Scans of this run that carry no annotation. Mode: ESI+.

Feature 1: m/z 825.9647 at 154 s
185.9418/13%;
246.9108/9%;
265.9052/14%;
266.8851/15%;
276.9215/10%;
299.8980/10%;
319.9259/10%;
321.9316/11%;
328.1418/16%;
335.8955/9%;
339.8911/9%;
343.9452/10%;
357.8984/14%;
358.9099/14%;
447.9020/12%;
451.9159/8%;
467.9363/11%;
565.9521/8%;
581.9477/9%;
623.2338/10%;
693.9597/25%;
825.9617/100%

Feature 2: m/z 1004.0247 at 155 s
255.1095/6%;
357.2346/7%;
379.9405/3%;
442.9806/4%;
466.3053/5%;
684.5491/6%;
696.9661/3%;
811.9642/5%;
885.5689/6%;
895.9405/9%;
922.0126/8%;
922.0464/6%;
934.8374/4%;
943.8796/5%;
943.9946/100%;
944.0761/11%;
944.8953/5%;
944.9587/14%;
945.0060/26%;
945.3027/2%;
945.9981/14%

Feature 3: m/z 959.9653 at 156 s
236.9684/20%;
303.9373/9%;
321.9519/11%;
324.9836/12%;
372.9641/9%;
420.9652/8%;
435.9555/18%;
480.4772/15%;
658.9641/7%;
661.5126/8%;
714.8615/9%;
716.9332/9%;
789.9788/13%;
790.9771/7%;
901.8372/12%;
902.0315/15%;
940.9810/22%;
941.4536/15%;
950.0078/10%;
957.9065/12%;
957.9966/61%;
959.9518/100%

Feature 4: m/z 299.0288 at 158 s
116.0208/11%;
122.0200/10%;
148.0553/16%;
153.8118/9%;
184.0040/34%;
252.0317/4%;
257.2384/14%;
257.2534/14%;
259.2534/4%;
268.9241/4%;
275.2543/9%;
276.2857/4%;
299.0268/100%

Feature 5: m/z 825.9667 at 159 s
243.9400/7%;
245.9010/7%;
247.8897/18%;
263.8957/14%;
270.9461/12%;
272.9344/7%;
298.9664/12%;
309.9060/8%;
335.9088/10%;
337.9008/8%;
357.9052/11%;
391.9563/7%;
444.9575/8%;
469.9215/9%;
538.8772/8%;
581.9171/11%;
584.9550/7%;
673.9360/8%;
693.9537/18%;
694.9659/7%;
823.8561/8%;
825.9685/100%

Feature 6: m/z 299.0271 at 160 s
93.0321/9%;
95.0741/7%;
103.0704/6%;
116.0330/12%;
118.0203/8%;
136.0372/13%;
148.0483/10%;
184.0063/22%;
185.0019/8%;
185.9992/8%;
229.0894/12%;
241.2497/9%;
247.0802/6%;
249.0606/4%;
257.2420/26%;
294.0947/7%;
297.0881/8%;
299.0269/100%

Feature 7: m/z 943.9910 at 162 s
163.9754/10%;
287.0214/12%;
292.1529/7%;
307.0013/7%;
338.9501/10%;
355.1270/9%;
424.4972/13%;
466.9492/7%;
467.9073/6%;
478.9581/9%;
501.8292/6%;
594.0211/6%;
603.2419/10%;
622.9753/6%;
624.9382/9%;
646.2380/7%;
647.2697/7%;
731.3876/8%;
743.9092/6%;
802.8406/8%;
906.0053/14%;
943.9829/100%

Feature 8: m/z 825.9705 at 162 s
245.8973/10%;
248.9066/6%;
257.9128/9%;
263.9028/4%;
295.8973/4%;
357.9001/7%;
358.8809/5%;
402.0248/5%;
429.8956/4%;
451.9143/6%;
471.9114/4%;
488.9035/9%;
494.9740/6%;
579.8838/6%;
583.9067/4%;
678.0248/5%;
693.9724/5%;
695.6769/4%;
695.9509/8%;
712.3016/8%;
775.8665/5%;
825.9642/100%

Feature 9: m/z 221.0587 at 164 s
108.0688/15%;
184.0732/36%;
185.0791/10%;
186.0830/23%;
188.8945/6%;
221.0573/100%

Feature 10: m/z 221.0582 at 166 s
108.0693/18%;
185.0836/33%;
187.0901/16%;
221.0577/100%

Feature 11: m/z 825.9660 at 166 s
238.9567/11%;
245.8937/5%;
247.9281/8%;
263.9022/9%;
266.8865/8%;
337.8986/14%;
339.9015/10%;
358.8789/11%;
403.9430/5%;
431.9452/8%;
461.0467/5%;
469.9292/6%;
471.7917/6%;
541.9092/7%;
547.0435/6%;
559.9336/5%;
573.1024/7%;
581.9498/14%;
693.9775/5%;
694.9489/5%;
695.9304/9%;
825.9656/100%

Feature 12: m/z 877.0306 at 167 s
187.0760/2%;
267.0085/2%;
307.0034/100%;
307.0763/2%;
307.2426/2%;
308.0047/14%;
308.9554/2%;
308.9983/40%;
309.9988/7%;
310.9373/2%;
312.7909/2%;
314.2856/2%;
325.0308/2%;
330.9787/2%;
376.9872/2%;
379.0071/2%;
591.0036/4%;
593.0889/3%;
610.9708/2%;
624.9929/2%;
626.9661/3%;
626.9989/3%

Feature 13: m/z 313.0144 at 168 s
136.0407/9%;
184.0135/10%;
205.0583/3%;
287.1620/5%;
292.2319/9%;
311.1298/8%;
313.0105/100%

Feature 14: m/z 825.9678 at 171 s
245.8885/4%;
260.9307/6%;
263.9082/9%;
264.8908/5%;
266.8815/6%;
278.8983/4%;
286.8516/4%;
315.8903/6%;
319.9362/4%;
320.9248/4%;
391.9402/6%;
447.9320/5%;
449.8806/5%;
469.9135/15%;
572.7914/5%;
583.9164/4%;
693.9457/12%;
695.9204/5%;
711.9747/6%;
713.9876/5%;
789.9883/6%;
825.9679/100%

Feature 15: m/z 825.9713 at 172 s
179.9592/11%;
245.8981/8%;
254.9280/11%;
257.0328/10%;
319.1744/10%;
336.8771/8%;
337.9114/10%;
338.8587/8%;
341.9142/9%;
374.0344/8%;
471.9217/11%;
528.9069/8%;
564.4963/8%;
581.9365/8%;
582.9304/10%;
600.8803/9%;
675.9579/9%;
690.9804/9%;
693.9365/11%;
695.9460/9%;
823.0043/9%;
825.9628/100%

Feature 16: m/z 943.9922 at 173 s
229.9132/3%;
315.0248/1%;
379.7594/3%;
385.1992/2%;
414.9755/3%;
431.9541/3%;
499.0674/1%;
501.8893/1%;
512.8219/2%;
553.9592/3%;
566.9705/2%;
663.0342/3%;
677.9894/1%;
678.9134/2%;
757.7839/2%;
859.0043/2%;
909.1499/2%;
933.0027/3%;
940.9911/2%;
941.4717/3%;
941.5316/3%;
943.9936/100%

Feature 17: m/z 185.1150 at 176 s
143.9561/12%;
145.9256/8%;
173.1170/6%;
179.9749/10%;
180.0175/10%;
181.0129/10%;
185.1151/100%

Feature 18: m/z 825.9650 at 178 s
229.9109/4%;
234.9589/7%;
235.9160/4%;
247.9363/5%;
251.9509/4%;
254.9229/3%;
262.8853/4%;
299.8941/3%;
299.9298/4%;
337.8943/12%;
357.8948/6%;
413.1067/4%;
427.9224/3%;
469.9142/4%;
471.9006/4%;
529.6441/4%;
575.1135/3%;
693.9507/12%;
694.9575/5%;
695.9594/6%;
822.9407/4%;
825.9732/100%

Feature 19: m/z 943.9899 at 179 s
322.9818/3%;
330.9125/5%;
433.9288/5%;
454.9219/5%;
471.8694/4%;
480.0628/7%;
565.9656/4%;
642.1143/4%;
677.9464/3%;
765.0743/5%;
864.9607/3%;
881.9972/3%;
927.5726/1%;
943.9857/100%

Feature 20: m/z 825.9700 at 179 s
241.9152/4%;
245.8937/8%;
263.9167/4%;
299.9214/4%;
319.9398/5%;
335.9050/4%;
355.8994/5%;
358.8978/3%;
442.9068/4%;
481.7995/7%;
539.8889/4%;
579.9502/3%;
581.9293/5%;
676.9328/4%;
677.0130/6%;
693.9482/10%;
712.9689/5%;
740.6122/4%;
822.0188/4%;
823.0296/3%;
824.0417/4%;
825.9686/100%

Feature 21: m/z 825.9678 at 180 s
247.9410/4%;
263.9058/5%;
285.1436/5%;
315.8964/6%;
317.9714/4%;
332.9568/4%;
335.9084/3%;
342.9867/4%;
364.9352/6%;
384.9142/4%;
405.9022/3%;
447.9487/5%;
460.4606/6%;
467.8327/4%;
516.1297/4%;
577.9539/4%;
580.9096/5%;
581.9502/6%;
693.9490/6%;
711.9388/5%;
766.2494/3%;
825.9660/100%

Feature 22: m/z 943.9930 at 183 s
343.2405/4%;
424.4616/4%;
509.9058/4%;
534.5748/2%;
547.6085/2%;
561.7158/3%;
565.9666/4%;
621.9084/3%;
632.7210/2%;
677.9663/2%;
814.6492/2%;
822.9516/2%;
882.9700/5%;
903.0210/6%;
943.9870/100%

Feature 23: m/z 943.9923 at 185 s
236.9565/3%;
330.9068/3%;
399.6988/4%;
414.4611/4%;
424.4673/3%;
454.8950/1%;
460.7768/1%;
546.9287/3%;
563.9865/2%;
565.9721/2%;
702.9893/2%;
790.0071/3%;
795.1382/1%;
929.4322/2%;
943.9904/100%

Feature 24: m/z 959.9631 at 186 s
229.9205/10%;
248.9159/16%;
250.9138/13%;
352.7818/12%;
369.4298/20%;
417.1782/11%;
467.1257/10%;
472.9303/12%;
480.4774/20%;
490.9133/11%;
531.7955/10%;
545.9504/23%;
644.8717/11%;
677.9783/11%;
693.9479/16%;
757.6746/10%;
881.9847/18%;
901.9993/24%;
941.4944/11%;
944.0082/16%;
957.9843/42%;
959.9736/100%

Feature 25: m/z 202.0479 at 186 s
131.9692/37%;
177.9729/10%;
202.0473/100%

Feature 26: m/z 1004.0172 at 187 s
312.0283/3%;
340.9445/7%;
423.4104/13%;
507.9239/6%;
567.8658/5%;
689.9983/6%;
704.8315/7%;
708.1854/6%;
923.0156/7%;
943.5244/5%;
943.7440/6%;
943.9023/5%;
943.9954/100%;
944.8783/19%;
945.0021/36%;
945.9846/4%

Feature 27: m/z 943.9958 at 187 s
324.9594/5%;
397.8850/2%;
416.8120/3%;
424.4954/6%;
451.1178/5%;
472.8027/4%;
622.9470/2%;
644.8060/3%;
663.0224/4%;
794.7086/4%;
825.1744/3%;
902.8660/5%;
940.9957/5%;
941.4907/4%;
943.9894/100%

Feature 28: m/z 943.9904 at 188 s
140.0706/6%;
286.9049/6%;
424.4863/11%;
465.1285/5%;
682.5820/3%;
738.0715/6%;
745.3556/4%;
748.8699/2%;
769.9893/3%;
784.9291/4%;
790.1976/3%;
877.5715/4%;
933.5193/5%;
941.0113/5%;
943.9919/100%

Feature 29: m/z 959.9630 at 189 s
189.9160/14%;
302.9074/10%;
328.9618/16%;
330.9535/12%;
350.0672/8%;
357.8876/11%;
397.9007/10%;
434.8395/10%;
525.9469/8%;
566.9719/8%;
596.9594/12%;
637.9605/13%;
694.1510/8%;
769.9452/16%;
825.9830/10%;
901.9856/9%;
903.0004/10%;
940.9819/14%;
943.9720/9%;
957.8862/10%;
957.9988/26%;
959.9744/100%

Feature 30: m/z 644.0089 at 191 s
387.2345/6%;
573.3070/5%;
603.9450/7%;
644.0139/100%

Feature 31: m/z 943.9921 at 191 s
229.9176/10%;
271.9879/8%;
272.0500/4%;
435.0803/6%;
458.8669/5%;
511.0135/6%;
513.2563/5%;
567.9424/8%;
583.0181/10%;
610.0647/3%;
613.6069/5%;
637.9330/9%;
657.9702/4%;
660.5161/6%;
677.9813/6%;
902.0467/5%;
943.9945/100%

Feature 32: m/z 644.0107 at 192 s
236.0061/8%;
424.9658/8%;
535.8009/5%;
556.9338/7%;
567.0366/8%;
567.8156/11%;
595.9147/6%;
641.3371/4%;
644.0096/100%

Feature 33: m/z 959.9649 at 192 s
209.1206/8%;
319.2115/11%;
319.9236/8%;
355.9098/8%;
408.0630/9%;
451.9518/8%;
573.0486/11%;
607.1711/9%;
639.9501/9%;
677.9854/12%;
714.9662/8%;
791.0052/5%;
825.9476/7%;
828.3562/6%;
861.1275/5%;
901.9889/16%;
921.9139/10%;
922.9409/10%;
957.9204/8%;
958.0049/26%;
958.0789/4%;
959.9634/100%

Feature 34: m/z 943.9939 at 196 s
247.9382/3%;
253.0500/3%;
330.9633/3%;
338.9602/5%;
355.8874/3%;
530.8506/3%;
565.9740/3%;
614.7191/4%;
677.9705/2%;
685.7077/3%;
769.9927/4%;
782.7097/3%;
799.6365/3%;
892.9455/4%;
901.8690/5%;
903.0298/5%;
928.4614/1%;
931.1391/1%;
934.2039/1%;
943.9894/100%

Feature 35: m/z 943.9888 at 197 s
190.9572/5%;
326.0099/4%;
362.7910/4%;
377.8429/5%;
423.1370/4%;
431.0371/7%;
436.9282/3%;
480.4782/6%;
565.9616/6%;
580.4026/3%;
770.9859/2%;
789.9900/3%;
941.2387/3%;
943.9918/100%

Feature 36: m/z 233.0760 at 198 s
190.9704/12%;
225.0097/3%;
233.0783/100%

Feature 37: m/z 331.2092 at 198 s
179.8434/10%;
180.9939/14%;
181.9743/4%;
191.1842/10%;
262.9210/14%;
279.9462/6%;
306.9364/7%;
331.2104/100%

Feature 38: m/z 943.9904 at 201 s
320.9352/4%;
401.0508/3%;
480.9779/3%;
506.9635/3%;
677.9713/2%;
690.5056/3%;
702.9617/4%;
790.9854/2%;
854.3099/4%;
902.0107/3%;
940.8596/4%;
940.9750/4%;
941.0275/2%;
941.4819/2%;
943.9883/100%

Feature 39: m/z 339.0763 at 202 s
121.0459/7%;
138.0504/6%;
154.0581/7%;
155.8674/1%;
156.0804/15%;
182.1966/7%;
184.0054/11%;
185.0637/5%;
201.0487/6%;
273.0753/5%;
273.1025/5%;
295.8729/4%;
298.8844/5%;
312.0563/4%;
317.2766/1%;
319.1953/4%;
319.6994/1%;
336.8970/3%;
339.0768/100%

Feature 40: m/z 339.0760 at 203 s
95.0738/7%;
120.0434/9%;
155.0655/20%;
183.9921/11%;
231.1140/12%;
247.0275/3%;
252.8961/13%;
273.0937/7%;
332.2269/8%;
337.0954/7%;
339.0749/100%

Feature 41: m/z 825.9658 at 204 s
164.9308/9%;
245.8931/24%;
250.9097/10%;
263.9028/9%;
276.9019/12%;
293.8988/11%;
299.9262/11%;
329.9834/7%;
355.9247/7%;
357.9003/9%;
358.9002/17%;
366.9385/7%;
376.9059/10%;
431.9330/8%;
449.9354/9%;
478.7136/8%;
665.1410/10%;
677.9587/8%;
694.9635/9%;
695.9474/8%;
822.0266/10%;
825.9731/100%

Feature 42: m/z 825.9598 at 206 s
213.9966/16%;
234.0259/14%;
245.8884/25%;
254.9340/24%;
261.9083/22%;
267.9167/14%;
312.0975/16%;
333.0597/17%;
334.0863/17%;
337.8909/21%;
342.9275/17%;
355.0555/19%;
362.9176/30%;
581.9475/25%;
583.9294/16%;
673.9470/17%;
675.9510/21%;
693.8854/18%;
693.9464/18%;
694.9607/17%;
695.9330/25%;
825.9586/100%

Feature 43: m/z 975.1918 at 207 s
311.0771/2%;
333.0675/7%;
335.0634/2%;
349.0193/2%;
350.0265/2%;
351.0878/2%;
355.0438/100%;
355.7538/2%;
356.0501/16%;
357.0318/6%;
359.0615/2%;
387.0414/2%;
426.9814/2%;
555.0654/1%;
589.4340/3%;
665.1146/18%;
666.1168/7%;
667.0227/1%;
681.0781/2%;
699.0875/1%;
710.9749/1%;
746.0360/2%

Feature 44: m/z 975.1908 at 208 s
196.9797/4%;
209.1282/5%;
333.0639/19%;
355.0432/100%;
355.9851/4%;
356.0380/15%;
357.0536/8%;
373.0697/5%;
434.4657/7%;
516.0684/4%;
571.9893/6%;
607.3342/4%;
664.0657/4%;
665.1161/7%;
665.1476/9%;
666.1298/10%;
667.1127/4%;
677.9872/5%;
687.1382/6%;
689.0446/6%;
823.0634/4%;
921.4222/4%

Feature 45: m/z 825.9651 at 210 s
227.9278/6%;
236.9750/6%;
247.8920/7%;
263.9050/4%;
266.8864/5%;
309.2816/5%;
319.9351/8%;
362.8814/4%;
429.8917/5%;
435.0375/4%;
456.9055/5%;
469.8253/5%;
493.9436/5%;
520.8984/7%;
545.9538/4%;
581.9304/10%;
608.7927/4%;
693.9245/8%;
693.9755/7%;
711.9445/4%;
728.9517/4%;
825.9645/100%

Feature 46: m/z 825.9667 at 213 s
215.9704/8%;
235.9750/5%;
245.8957/13%;
247.8974/6%;
256.9262/6%;
263.9046/5%;
337.8962/5%;
376.8660/4%;
377.9213/5%;
469.9124/4%;
488.9552/8%;
581.9325/7%;
581.9584/4%;
677.9657/5%;
693.9310/6%;
695.9288/5%;
721.8326/5%;
734.8434/4%;
760.6481/6%;
774.5316/4%;
789.9685/4%;
825.9596/100%

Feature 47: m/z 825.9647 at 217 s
212.9076/4%;
243.8923/5%;
244.8830/7%;
246.9188/5%;
252.9273/7%;
264.8903/5%;
317.9737/4%;
319.9147/4%;
321.9348/5%;
339.8909/5%;
342.9393/6%;
355.9108/8%;
358.9197/5%;
375.9118/6%;
431.9476/7%;
469.9205/7%;
501.8673/6%;
531.9390/5%;
581.9397/7%;
693.9534/9%;
694.9604/6%;
825.9587/100%

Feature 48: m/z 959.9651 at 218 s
449.9402/8%;
480.4896/14%;
480.8622/10%;
498.4791/11%;
525.8660/9%;
531.0169/10%;
560.1046/10%;
566.9267/9%;
571.8462/8%;
639.9396/19%;
657.9721/13%;
713.9573/7%;
728.9688/8%;
769.9974/8%;
782.3979/7%;
790.0134/11%;
817.8525/10%;
826.9707/11%;
897.0244/9%;
957.8981/8%;
957.9777/38%;
959.9678/100%

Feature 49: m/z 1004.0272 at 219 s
83.0194/7%;
236.9628/5%;
247.9366/5%;
311.0670/7%;
404.0234/3%;
577.7336/8%;
637.5162/7%;
753.9805/3%;
883.0312/4%;
943.8164/5%;
943.8889/13%;
944.0005/100%;
944.0948/3%;
944.9849/23%;
945.0601/15%;
945.9466/5%;
945.9922/4%;
949.0967/12%;
966.2669/4%;
973.9240/5%

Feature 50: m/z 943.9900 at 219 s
428.4980/2%;
580.3112/5%;
590.7186/3%;
625.7954/2%;
637.7135/5%;
657.9732/3%;
671.6774/2%;
677.9745/3%;
715.8703/6%;
760.5441/2%;
885.6443/3%;
902.0073/4%;
929.5862/3%;
943.9966/100%

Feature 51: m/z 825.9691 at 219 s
166.0159/14%;
177.9841/14%;
243.8992/14%;
245.8941/22%;
247.8993/13%;
263.9012/17%;
288.1443/12%;
300.9241/11%;
355.9039/14%;
358.9036/12%;
469.9138/39%;
470.9091/24%;
471.9126/19%;
581.9286/20%;
582.8896/12%;
631.0925/18%;
631.2711/12%;
677.9551/14%;
693.9653/17%;
713.9420/12%;
822.0482/12%;
825.9636/100%

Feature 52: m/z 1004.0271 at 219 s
84.9103/5%;
161.8407/6%;
334.9020/3%;
390.8854/5%;
506.9208/5%;
510.0020/9%;
520.1059/5%;
566.9161/5%;
587.4899/6%;
601.9313/6%;
630.6561/6%;
668.7209/4%;
688.7749/10%;
783.2214/3%;
789.9436/3%;
814.7253/8%;
943.8751/10%;
943.9991/100%;
944.8403/7%;
944.9988/44%;
945.7523/6%

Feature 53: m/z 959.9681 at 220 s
280.0894/9%;
341.9437/16%;
357.8175/12%;
449.9791/17%;
544.9536/9%;
565.9175/10%;
568.7943/16%;
601.9397/17%;
646.9723/11%;
657.9869/14%;
658.9976/16%;
692.3197/19%;
780.8546/11%;
789.9954/11%;
821.2471/8%;
825.9637/10%;
898.0207/16%;
940.9639/21%;
941.9964/11%;
957.9354/9%;
957.9971/42%;
959.9665/100%

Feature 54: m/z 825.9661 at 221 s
167.9406/8%;
244.8774/7%;
247.8916/7%;
258.9578/9%;
265.8869/9%;
268.8808/7%;
284.9003/10%;
299.9312/6%;
331.8700/8%;
337.8985/6%;
339.8975/9%;
467.9277/14%;
469.9160/13%;
471.8955/9%;
474.9089/9%;
539.9091/6%;
581.8771/10%;
660.7413/9%;
679.0288/8%;
695.9761/7%;
823.9536/6%;
825.9611/100%

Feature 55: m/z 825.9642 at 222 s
194.9682/7%;
225.9438/10%;
233.9370/9%;
247.8936/7%;
248.9151/6%;
250.8889/5%;
251.9392/5%;
259.9289/5%;
263.9021/6%;
299.9158/5%;
337.2260/6%;
358.8983/6%;
360.8813/6%;
449.9158/14%;
581.9390/17%;
676.1901/7%;
693.9703/11%;
695.9551/6%;
783.9374/5%;
793.6859/5%;
822.0223/4%;
825.9684/100%

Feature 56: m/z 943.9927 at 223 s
308.3470/2%;
374.9833/3%;
535.3663/2%;
570.8200/4%;
675.9806/2%;
770.1403/2%;
882.2404/2%;
933.0881/1%;
938.4565/1%;
940.9773/5%;
943.9843/100%

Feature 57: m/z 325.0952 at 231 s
111.0669/12%;
156.0049/25%;
170.0945/5%;
171.0919/26%;
216.0816/19%;
232.0443/19%;
249.1252/13%;
264.2305/19%;
265.2035/8%;
279.0471/19%;
279.9160/19%;
283.2549/12%;
285.2756/5%;
297.0752/16%;
325.0956/100%

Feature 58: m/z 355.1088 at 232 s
174.1047/19%;
186.0699/23%;
200.0783/20%;
227.0922/11%;
227.2092/20%;
235.0507/16%;
242.1033/17%;
243.0855/25%;
244.0894/22%;
257.1051/14%;
259.1166/98%;
260.1151/30%;
297.1069/15%;
297.8242/11%;
304.9789/13%;
305.0686/44%;
306.0738/12%;
307.0612/14%;
323.0846/100%;
324.0903/35%;
353.1714/16%;
355.1080/30%

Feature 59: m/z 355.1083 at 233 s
156.9947/15%;
171.0501/6%;
184.9820/15%;
186.0306/16%;
243.0738/10%;
243.1038/14%;
244.0914/18%;
256.0915/14%;
259.1170/100%;
260.0999/12%;
260.1247/6%;
261.0395/14%;
294.2136/11%;
305.0234/24%;
305.0712/90%;
306.0740/27%;
307.0706/21%;
314.9211/9%;
315.0301/12%;
323.0230/10%;
323.0798/69%;
332.0380/12%

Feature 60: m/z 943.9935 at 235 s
227.0062/4%;
230.0790/3%;
329.2085/4%;
528.8083/3%;
534.1611/3%;
630.1371/2%;
692.9636/6%;
803.3169/2%;
825.9893/3%;
894.6818/2%;
901.1770/2%;
922.0202/4%;
940.9892/2%;
943.9992/100%

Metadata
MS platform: maXis
Preparation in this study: Extraction with 50/50 ethyl acetate/methanol, cleanup on Oasis HLB SPE cartridges (30 mg), LC-MS/MS on a maXis instrument.
This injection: run type: pooled QC
Dataset: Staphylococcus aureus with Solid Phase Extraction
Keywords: metabolomics, LC-MS
Repository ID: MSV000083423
